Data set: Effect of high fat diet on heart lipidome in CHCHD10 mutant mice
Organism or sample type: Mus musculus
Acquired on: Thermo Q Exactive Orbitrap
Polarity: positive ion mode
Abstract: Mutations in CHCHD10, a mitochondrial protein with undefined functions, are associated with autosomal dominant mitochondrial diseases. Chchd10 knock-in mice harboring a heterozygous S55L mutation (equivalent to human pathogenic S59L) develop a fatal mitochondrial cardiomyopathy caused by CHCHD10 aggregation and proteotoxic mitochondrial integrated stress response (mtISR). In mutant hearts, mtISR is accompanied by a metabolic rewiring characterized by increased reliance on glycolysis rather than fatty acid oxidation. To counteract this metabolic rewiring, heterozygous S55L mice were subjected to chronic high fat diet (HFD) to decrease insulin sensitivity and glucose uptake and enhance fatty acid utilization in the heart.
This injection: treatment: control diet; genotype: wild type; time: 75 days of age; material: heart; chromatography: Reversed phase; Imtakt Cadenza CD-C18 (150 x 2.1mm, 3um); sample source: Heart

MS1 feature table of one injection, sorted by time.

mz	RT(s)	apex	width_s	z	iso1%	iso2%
418.2156	503	5.1e5	10	1	26	-
640.4987	503	4.6e5	10	1	30	-
429.1541	503	4.0e5	10	1	27	50
846.5633	505	1.1e6	10	1	49	16
790.5582	505	5.2e5	11	1	58	-
349.2109	505	3.1e5	11	1	27	-
386.3254	507	1.3e6	12	1	24	-
757.6477	508	7.4e5	7	1	46	-
822.5941	508	3.2e5	10	1	53	-
456.4045	509	6.4e6	10	1	30	5
482.4201	509	5.4e6	10	1	33	6
488.3108	509	4.9e6	11	1	28	5
931.6506	509	6.8e5	6	1	50	14
504.2847	509	4.3e5	11	1	24	20
750.6039	509	4.2e5	10	1	40	-
448.2960	509	4.0e5	10	1	21	-
510.2931	510	1.6e6	12	1	27	4
953.6325	510	4.4e5	7	1	52	-
492.3449	513	6.6e5	10	1	31	6
379.2819	514	6.1e5	11	1	24	-
520.4214	518	3.4e6	10	1	31	6
496.3399	519	1.2e6	13	1	27	5
326.3780	520	1.1e6	13	1	24	-
518.3218	523	3.1e5	15	1	32	-
431.3840	524	2.6e6	13	1	26	4
468.3455	524	4.3e5	10	1	34	-
882.5850	524	3.9e5	15	1	52	-
424.2820	525	4.8e6	8	1	24	6
362.3027	525	2.2e6	7	1	23	-
793.6272	525	2.2e6	6	1	50	13
430.3638	525	1.7e6	10	1	24	3
266.1725	525	1.6e6	8	1	13	-
312.3623	525	1.5e6	11	1	22	-
270.2425	525	1.4e6	8	1	16	-
546.3531	525	1.1e6	10	1	30	6
822.5633	525	9.8e5	8	1	50	13
271.2265	525	9.4e5	10	1	19	-
628.1947	525	8.2e5	10	1	57	37
394.2164	525	7.9e5	13	-	-	-
250.1775	525	7.0e5	7	1	21	-
790.5591	525	6.4e5	12	1	54	14
771.6453	525	6.3e5	7	1	48	20
836.5427	525	4.8e5	13	1	47	-
287.2215	525	4.7e5	8	1	19	-
334.3079	525	3.8e5	8	1	21	-
473.4312	525	3.1e5	11	1	28	-
405.1545	526	3.1e5	12	1	20	39
337.1671	528	6.4e5	13	1	21	38
523.3603	528	3.4e5	11	-	-	-
968.2278	529	4.2e5	8	1	32	-
814.5593	529	4.1e5	13	1	54	-
539.3493	530	1.8e6	10	1	31	5
517.3674	530	1.3e6	9	1	29	5
298.3468	530	1.1e6	10	1	24	-
387.3039	530	8.3e5	9	1	23	-
552.4026	530	6.4e5	15	1	33	-
459.3679	530	4.1e5	10	1	27	-
766.5017	530	3.3e5	9	1	47	-
476.3948	531	1.2e6	10	1	33	5
838.5590	531	1.2e6	17	1	54	25
481.3501	531	3.3e5	7	1	28	-
846.5636	534	6.5e5	22	1	53	22
973.5209	535	1.3e6	11	1	56	20
995.5027	535	9.1e5	11	1	55	18
1017.4847	535	4.0e5	11	1	52	23
413.3197	536	1.6e6	10	1	25	4
990.5478	536	4.1e5	11	1	54	19
565.3651	537	3.1e6	10	1	33	5
543.3832	537	2.9e6	10	1	34	4
581.3390	537	5.8e5	9	1	33	12
355.3321	544	5.6e5	10	1	22	-
432.3688	546	4.3e5	10	1	26	-
309.2790	546	4.1e5	10	1	21	-
334.3106	546	3.7e5	25	1	25	-
578.4188	549	3.9e5	10	1	33	8
552.4031	550	2.4e6	11	1	32	6
969.4850	551	5.1e5	10	1	48	-
942.5478	551	3.4e5	10	1	53	-
925.5212	552	2.0e6	10	1	49	16
947.5031	552	1.1e6	10	1	52	-
337.2738	552	6.0e5	10	1	22	-
742.5682	552	5.0e5	10	1	43	10
393.2977	561	3.6e5	32	1	29	-
698.5419	564	6.3e5	11	1	43	9
925.5204	570	5.2e6	11	1	50	15
947.5019	570	3.3e6	11	1	49	16
969.4840	570	1.3e6	11	1	51	17
337.2735	570	1.0e6	11	1	23	3
942.5470	570	9.8e5	11	1	53	17
907.5101	570	9.7e5	11	1	51	17
963.4713	570	4.9e5	11	1	47	15
991.4664	570	4.6e5	12	1	55	20
604.4726	570	3.4e5	9	1	45	9
985.4531	570	3.3e5	11	1	50	20
328.3209	571	1.3e6	9	1	20	2
569.4354	571	6.3e5	10	1	42	7
368.4252	572	1.2e6	15	1	29	4
342.3731	576	8.9e5	16	1	23	3
654.5155	576	7.3e5	9	1	37	8
947.5015	588	4.5e6	11	1	52	15
907.5097	588	2.1e6	11	1	51	14
969.4836	588	1.7e6	12	1	51	14
942.5466	588	1.1e6	11	1	54	19
963.4710	588	6.3e5	11	1	51	18
991.4658	588	6.1e5	12	1	53	15
985.4528	588	4.7e5	12	1	53	19
889.4991	588	3.1e5	11	1	53	20
610.4888	591	5.8e5	10	1	40	9
951.5368	599	3.9e5	11	1	55	17
566.4630	606	4.5e5	10	1	32	7
822.5636	608	2.6e6	23	1	52	18
310.3103	608	1.5e6	10	1	21	2
591.3802	608	7.0e5	11	1	37	6
569.3985	608	6.5e5	10	1	36	5
439.3349	608	3.6e5	10	1	27	-
564.4391	609	3.8e5	10	1	39	-
820.5483	611	1.6e6	15	1	52	-
838.5590	611	8.5e5	16	1	50	-
996.2592	612	3.4e5	10	1	35	16
866.5900	613	8.7e5	23	1	55	19
538.4233	613	5.5e5	12	1	31	6
510.4518	617	1.0e6	12	1	33	7
844.5459	619	6.7e5	16	1	50	-
702.2135	619	5.4e5	12	1	63	46
774.5641	620	1.3e6	13	1	47	14
484.4359	620	9.9e5	12	1	32	6
381.2973	620	6.7e5	11	1	24	-
796.5463	620	6.0e5	12	1	45	-
876.8009	622	3.5e5	33	-	-	-
380.2091	623	4.6e5	13	1	18	36
846.5630	624	5.2e5	17	1	55	-
800.5791	625	6.8e5	25	1	51	-
848.5791	625	5.3e5	24	-	-	-
818.5896	625	4.3e5	15	1	41	14
520.3762	625	4.1e5	10	1	34	-
864.5742	625	4.0e5	26	1	55	-
494.3604	627	2.3e6	11	1	29	5
516.3425	627	8.0e5	10	1	28	-
814.5593	628	3.3e5	11	1	49	-
927.5355	630	7.8e5	15	-	-	-
336.3258	631	2.5e6	10	1	24	2
319.2994	631	4.2e5	10	1	23	-
798.5639	633	1.1e6	11	1	50	-
772.5486	633	3.4e5	15	1	47	-
298.3103	633	3.4e5	10	1	20	-
850.5951	635	3.5e5	12	1	52	-
391.2840	639	1.1e6	59	1	27	-
284.2946	639	4.2e5	11	1	21	-
973.5199	639	4.1e5	11	1	52	-
413.2660	639	3.9e5	22	1	31	-
354.4092	640	2.7e6	16	1	25	4
340.3937	641	3.3e6	12	1	26	3
774.5642	643	4.1e5	12	1	46	-
326.3779	650	2.3e6	12	1	25	3
927.5356	650	1.0e6	14	1	50	16
949.5174	650	6.9e5	14	1	52	16
567.3803	651	5.2e5	10	1	34	5
545.3985	651	4.0e5	10	1	37	6
971.4994	651	3.2e5	14	1	51	-
593.3958	653	1.4e6	11	1	35	6
571.4140	653	1.0e6	10	1	37	6
441.3507	653	5.1e5	11	1	28	-
838.5591	653	3.4e5	19	1	50	-
393.2975	659	5.8e5	29	1	25	3
580.4341	673	6.0e5	11	1	35	7
624.4473	674	3.2e5	10	1	36	8
473.3182	675	2.0e6	10	1	32	5
574.4386	675	6.3e5	10	1	37	8
518.3762	675	3.4e5	10	1	35	8
798.5644	675	3.3e5	24	1	51	-
560.4231	675	3.1e5	10	1	38	7
925.5201	688	1.9e6	13	1	53	-
947.5019	688	1.0e6	13	1	52	-
942.5469	688	4.6e5	11	1	51	16
969.4840	688	4.2e5	13	1	51	-
599.5035	688	3.3e5	13	1	41	10
312.3259	713	3.1e5	11	1	22	-
370.4043	715	2.0e6	19	1	26	4
856.5120	717	1.1e6	11	1	54	17
878.4940	717	3.5e5	11	1	51	15
606.4762	719	6.3e5	11	1	38	8
850.5949	724	8.5e5	28	1	55	-
776.2322	727	4.1e5	15	1	71	54
852.5538	729	3.1e5	16	1	61	23
876.8008	730	5.0e5	5	1	65	-
806.5688	730	4.5e5	5	1	54	-
802.5371	730	4.3e5	61	1	56	-
834.6001	730	3.6e5	5	1	52	30
524.3714	730	3.4e5	5	1	27	-
760.5846	730	3.3e5	5	1	51	18
810.6002	730	3.2e5	5	1	55	-
848.5794	732	5.3e5	20	1	55	-
802.5943	743	3.8e5	12	1	54	10
321.3147	746	4.0e6	11	1	24	-
360.3229	746	1.3e6	12	1	23	-
303.3042	746	8.3e5	10	-	-	-
282.2786	746	3.7e5	11	1	12	-
304.3074	746	3.1e5	10	-	-	-
649.6596	748	4.5e5	10	1	59	-
547.5192	749	4.3e5	10	1	43	-
